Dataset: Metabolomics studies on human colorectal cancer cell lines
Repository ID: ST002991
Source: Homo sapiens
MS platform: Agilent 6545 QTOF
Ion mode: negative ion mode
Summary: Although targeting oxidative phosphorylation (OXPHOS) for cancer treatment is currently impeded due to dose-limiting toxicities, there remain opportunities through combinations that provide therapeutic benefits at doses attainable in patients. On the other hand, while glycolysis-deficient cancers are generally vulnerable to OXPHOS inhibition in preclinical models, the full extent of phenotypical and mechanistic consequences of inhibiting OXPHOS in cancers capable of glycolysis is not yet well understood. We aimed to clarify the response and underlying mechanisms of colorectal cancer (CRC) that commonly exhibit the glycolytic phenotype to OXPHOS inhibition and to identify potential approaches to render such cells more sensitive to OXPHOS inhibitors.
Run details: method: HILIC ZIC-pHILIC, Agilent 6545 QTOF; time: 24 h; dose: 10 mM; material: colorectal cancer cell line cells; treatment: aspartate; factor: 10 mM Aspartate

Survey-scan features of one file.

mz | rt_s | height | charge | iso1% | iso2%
122.898 | 287 | 7.2e3 | - | - | -
225.110 | 288 | 2.1e3 | - | - | -
188.093 | 288 | 2.0e3 | - | - | -
169.098 | 290 | 3.4e3 | - | - | -
154.037 | 290 | 2.6e3 | - | - | -
562.899 | 291 | 2.7e3 | - | - | -
241.162 | 292 | 2.3e3 | - | - | -
185.082 | 292 | 2.2e3 | - | - | -
560.899 | 292 | 6.0e3 | - | - | -
188.035 | 292 | 4.0e3 | - | - | -
173.045 | 292 | 3.3e3 | - | - | -
746.546 | 292 | 2.5e3 | - | - | -
603.988 | 294 | 2.8e3 | - | - | -
191.017 | 294 | 2.3e3 | - | - | -
435.106 | 296 | 2.8e3 | - | - | -
228.161 | 297 | 2.1e3 | - | - | -
342.029 | 297 | 2.0e3 | - | - | -
247.462 | 299 | 3.4e3 | - | - | -
163.988 | 299 | 2.0e3 | - | - | -
293.196 | 300 | 4.1e3 | - | - | -
250.977 | 301 | 2.8e3 | - | - | -
494.995 | 301 | 2.7e3 | - | - | -
189.031 | 301 | 2.5e3 | - | - | -
560.902 | 302 | 5.6e3 | - | - | -
330.979 | 302 | 3.2e3 | - | - | -
188.052 | 302 | 2.1e3 | - | - | -
435.106 | 303 | 3.2e3 | - | - | -
117.911 | 303 | 2.2e3 | - | - | -
352.097 | 303 | 2.0e3 | - | - | -
444.997 | 307 | 3.5e3 | - | - | -
297.190 | 307 | 3.4e3 | - | - | -
112.028 | 310 | 2.2e3 | - | - | -
268.010 | 311 | 2.2e3 | - | - | -
325.204 | 311 | 2.4e3 | - | - | -
239.157 | 313 | 3.3e3 | - | - | -
253.017 | 313 | 2.3e3 | - | - | -
435.105 | 315 | 5.1e3 | - | - | -
494.993 | 315 | 2.8e3 | - | - | -
165.000 | 315 | 2.1e3 | - | - | -
241.162 | 315 | 2.0e3 | - | - | -
247.461 | 318 | 3.4e3 | - | - | -
293.196 | 318 | 2.4e3 | - | - | -
139.015 | 319 | 2.1e3 | - | - | -
92.026 | 320 | 2.2e3 | - | - | -
544.991 | 320 | 2.3e3 | - | - | -
560.899 | 321 | 5.2e3 | - | - | -
379.932 | 324 | 2.0e3 | - | - | -
122.982 | 326 | 2.2e3 | - | - | -
201.076 | 327 | 2.1e3 | - | - | -
257.083 | 328 | 3.0e3 | - | - | -
281.003 | 328 | 2.8e3 | - | - | -
188.939 | 329 | 2.6e3 | - | - | -
190.053 | 330 | 6.0e3 | - | - | -
120.053 | 330 | 6.8e3 | - | - | -
190.071 | 330 | 3.2e3 | - | - | -
416.112 | 331 | 3.2e3 | - | - | -
444.996 | 331 | 3.0e3 | - | - | -
172.958 | 332 | 3.5e3 | - | - | -
122.968 | 334 | 3.5e3 | - | - | -
419.079 | 334 | 2.1e3 | - | - | -
394.998 | 334 | 2.7e3 | - | - | -
391.094 | 334 | 2.0e3 | - | - | -
247.461 | 336 | 3.8e3 | - | - | -
435.107 | 336 | 8.2e3 | - | - | -
560.900 | 336 | 4.8e3 | - | - | -
342.047 | 339 | 2.3e3 | - | - | -
76.981 | 340 | 2.4e3 | - | - | -
166.070 | 340 | 2.3e3 | - | - | -
204.913 | 340 | 2.1e3 | - | - | -
258.941 | 340 | 2.0e3 | - | - | -
394.997 | 341 | 2.8e3 | - | - | -
170.997 | 343 | 2.3e3 | - | - | -
326.031 | 343 | 2.8e3 | - | - | -
562.899 | 344 | 2.3e3 | - | - | -
352.098 | 345 | 4.1e3 | - | - | -
342.026 | 346 | 4.3e3 | - | - | -
250.978 | 347 | 2.8e3 | - | - | -
247.461 | 349 | 4.1e3 | - | - | -
164.035 | 349 | 2.7e3 | - | - | -
198.971 | 349 | 2.3e3 | - | - | -
253.018 | 353 | 2.8e3 | - | - | -
764.550 | 353 | 2.2e3 | - | - | -
252.034 | 355 | 8.6e3 | - | - | -
293.196 | 355 | 2.5e3 | - | - | -
120.053 | 358 | 5.6e3 | - | - | -
155.071 | 359 | 2.1e3 | - | - | -
253.017 | 359 | 2.5e3 | - | - | -
352.098 | 360 | 5.2e3 | - | - | -
764.559 | 360 | 2.2e3 | - | - | -
434.123 | 361 | 2.5e3 | - | - | -
603.986 | 362 | 2.8e3 | - | - | -
379.933 | 362 | 2.2e3 | - | - | -
250.975 | 363 | 3.1e3 | - | - | -
60.010 | 363 | 2.5e3 | - | - | -
95.981 | 363 | 2.2e3 | - | - | -
560.900 | 364 | 4.2e3 | - | - | -
471.966 | 364 | 2.8e3 | - | - | -
344.062 | 364 | 2.2e3 | - | - | -
60.994 | 367 | 3.8e3 | - | - | -
742.570 | 368 | 2.4e3 | - | - | -
